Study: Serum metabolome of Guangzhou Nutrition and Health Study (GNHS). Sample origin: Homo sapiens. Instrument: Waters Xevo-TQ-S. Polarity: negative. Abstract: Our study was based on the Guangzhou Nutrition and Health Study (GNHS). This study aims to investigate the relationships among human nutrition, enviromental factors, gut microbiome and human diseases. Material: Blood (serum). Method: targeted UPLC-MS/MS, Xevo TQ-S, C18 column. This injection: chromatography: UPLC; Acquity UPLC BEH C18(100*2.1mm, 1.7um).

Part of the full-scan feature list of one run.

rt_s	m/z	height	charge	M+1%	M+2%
227	237.800	2.5e3	-	-	-
228	320.096	3.6e5	-	-	-
228	313.900	1.4e5	-	-	-
232	288.800	2.0e5	-	-	-
233	237.800	2.1e5	-	-	-
233	283.800	2.7e4	-	-	-
241	355.100	8.8e2	-	-	-
245	253.900	9.3e3	-	-	-
250	259.900	1.3e3	-	-	-
258	237.800	4.2e6	-	-	-
258	355.100	4.8e4	-	-	-
260	253.900	8.9e3	-	-	-
